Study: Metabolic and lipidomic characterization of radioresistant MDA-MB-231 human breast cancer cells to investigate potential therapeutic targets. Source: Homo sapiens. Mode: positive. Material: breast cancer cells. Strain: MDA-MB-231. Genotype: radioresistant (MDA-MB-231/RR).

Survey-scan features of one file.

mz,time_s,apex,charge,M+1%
785.0,65,3.2e4,-,-
814.6,65,2.9e4,-,-
833.4,65,2.8e4,-,-
624.9,65,2.7e4,-,-
756.6,65,1.9e4,-,-
820.8,65,2.8e4,-,-
616.7,65,2.2e4,-,-
748.1,65,1.9e4,-,-
774.7,65,2.5e4,-,-
628.9,65,2.4e4,-,-
646.5,65,1.9e4,-,-
642.5,65,1.9e4,-,-
825.7,66,2.9e4,-,-
808.4,66,2.6e4,-,-
598.9,66,1.9e4,-,-
645.3,66,1.9e4,-,-
790.3,66,3.1e4,-,-
734.5,66,3.1e4,-,-
733.7,66,2.6e4,-,-
835.0,66,2.3e4,-,-
671.1,66,1.9e4,-,-
798.4,66,2.4e4,-,-
579.6,66,2.3e4,-,-
813.6,66,2.0e4,-,-
578.8,66,3.4e4,-,-
608.8,66,3.4e4,-,-
532.1,66,2.5e4,-,-
744.4,66,2.4e4,-,-
685.5,66,2.2e4,-,-
1043.2,66,2.0e4,1,87
630.9,66,2.5e4,-,-
731.4,66,2.0e4,-,-
831.5,66,2.7e4,-,-
721.3,66,2.6e4,-,-
648.8,66,2.5e4,-,-
850.6,66,2.1e4,-,-
642.9,66,2.1e4,-,-
1009.4,66,3.3e4,-,-
809.4,66,2.9e4,-,-
612.9,66,2.9e4,-,-
703.7,66,2.8e4,-,-
563.2,66,2.6e4,-,-
772.7,66,2.3e4,-,-
774.9,66,2.5e4,-,-
718.6,66,2.3e4,1,69
1042.2,66,2.0e4,-,-
587.1,66,1.9e4,-,-
596.0,66,1.9e4,-,-
612.7,66,1.9e4,-,-
734.8,67,2.5e4,-,-
624.5,67,2.5e4,-,-
795.6,67,2.4e4,-,-
1034.8,67,2.4e4,-,-
748.6,67,2.3e4,-,-
685.1,67,2.1e4,-,-
623.6,67,1.9e4,-,-
832.5,67,3.3e4,-,-
733.5,67,3.2e4,-,-
608.0,67,3.1e4,-,-
796.3,67,3.0e4,-,-
687.0,67,2.2e4,-,-
522.3,67,2.2e4,-,-
578.8,67,3.0e4,-,-
816.4,67,2.8e4,-,-
780.5,67,2.5e4,-,-
774.4,67,2.3e4,-,-
626.3,67,2.3e4,-,-
785.5,67,3.2e4,-,-
986.3,67,2.4e4,-,-
623.9,67,2.4e4,-,-
827.1,67,2.1e4,-,-
806.0,67,2.1e4,-,-
734.1,67,2.0e4,-,-
782.5,67,3.2e4,-,-
823.3,67,2.8e4,-,-
702.1,67,2.4e4,-,-
1037.0,67,2.4e4,-,-
1040.9,67,2.1e4,-,-
623.3,67,2.1e4,-,-
1070.0,67,2.0e4,-,-
896.1,67,3.5e4,1,56
582.6,67,1.9e4,-,-
833.9,67,3.1e4,-,-
831.9,67,2.5e4,-,-
1071.6,67,1.9e4,-,-
768.7,67,3.5e4,-,-
707.5,67,2.5e4,-,-
703.5,67,2.4e4,-,-
746.1,67,2.1e4,-,-
754.6,67,2.1e4,-,-
828.0,67,1.9e4,-,-
1057.1,67,1.9e4,-,-
576.6,68,3.2e4,-,-
595.4,68,3.2e4,-,-
810.3,68,2.7e4,-,-
763.5,68,2.0e4,-,-
746.5,68,3.3e4,-,-
706.5,68,2.6e4,1,65
508.6,68,2.5e4,-,-
797.0,68,2.3e4,-,-
773.7,68,2.1e4,-,-
685.1,68,2.1e4,-,-
837.9,68,1.9e4,-,-
820.1,68,3.3e4,-,-
832.1,68,2.5e4,-,-
783.6,68,2.5e4,-,-
776.3,68,2.4e4,1,57
721.5,68,2.2e4,-,-
748.3,68,2.1e4,-,-
782.2,68,2.0e4,-,-
826.6,68,2.0e4,-,-
705.4,68,2.0e4,-,-
833.5,68,3.5e4,-,-
808.6,68,3.0e4,-,-
774.6,68,3.0e4,-,-
1036.0,68,2.9e4,-,-
824.8,68,2.5e4,1,82
598.5,68,2.3e4,-,-
745.4,68,2.1e4,-,-
1034.3,68,2.1e4,-,-
850.2,68,1.9e4,-,-
810.6,68,2.9e4,-,-
768.5,68,2.5e4,-,-
757.9,68,2.4e4,-,-
622.4,68,2.0e4,-,-
793.0,68,2.0e4,-,-
680.1,68,2.8e4,-,-
686.1,68,2.7e4,-,-
798.5,68,2.0e4,-,-
591.8,68,1.9e4,-,-
822.2,68,1.9e4,-,-
1038.9,68,2.1e4,-,-
894.6,68,1.9e4,-,-
576.5,68,2.7e4,-,-
1156.1,68,2.0e4,-,-
537.2,68,1.9e4,-,-
772.4,69,2.0e4,-,-
789.1,69,3.4e4,-,-
762.4,69,3.1e4,-,-
780.4,69,2.3e4,-,-
762.9,69,2.2e4,-,-
627.7,69,2.2e4,-,-
796.3,69,2.0e4,-,-
733.6,69,2.8e4,-,-
607.8,69,2.4e4,-,-
1168.5,69,2.3e4,1,75
1041.7,69,2.2e4,-,-
812.4,69,2.1e4,-,-
850.6,69,2.1e4,-,-
703.4,69,2.9e4,-,-
577.0,69,2.8e4,-,-
825.7,69,2.4e4,-,-
706.4,69,2.2e4,-,-
830.8,69,2.1e4,-,-
606.7,69,2.0e4,-,-
719.5,69,1.9e4,-,-
832.7,69,3.1e4,1,75
775.1,69,2.5e4,-,-
821.8,69,2.2e4,-,-
598.7,69,2.0e4,-,-
1014.2,69,3.3e4,-,-
833.2,69,2.6e4,-,-
591.9,69,2.2e4,-,-
578.5,69,3.3e4,-,-
896.4,69,2.7e4,-,-
640.4,69,2.3e4,-,-
835.3,69,2.2e4,-,-
632.5,69,1.9e4,-,-
752.4,69,1.9e4,-,-
671.0,69,1.9e4,-,-
720.5,69,3.4e4,-,-
733.4,69,2.8e4,-,-
806.5,69,2.7e4,-,-
585.9,69,2.3e4,-,-
671.6,69,2.1e4,-,-
522.7,69,2.0e4,-,-
609.2,70,3.6e4,-,-
616.9,70,2.3e4,-,-
790.9,70,2.0e4,1,75
778.5,70,1.9e4,-,-
720.1,70,3.5e4,-,-
625.4,70,2.2e4,-,-
705.4,70,2.1e4,-,-
1056.0,70,2.0e4,-,-
533.2,70,1.9e4,-,-
578.0,70,3.2e4,-,-
594.0,70,3.1e4,-,-
783.6,70,2.2e4,-,-
791.4,70,2.0e4,-,-
679.1,70,2.0e4,-,-
1036.7,70,2.5e4,-,-
750.3,70,2.0e4,-,-
631.8,70,2.0e4,-,-
625.7,70,2.0e4,-,-
582.9,70,1.9e4,-,-
730.6,70,1.9e4,-,-
734.3,70,3.2e4,-,-
563.1,70,2.8e4,-,-
689.4,70,2.3e4,-,-
896.5,70,2.0e4,1,62
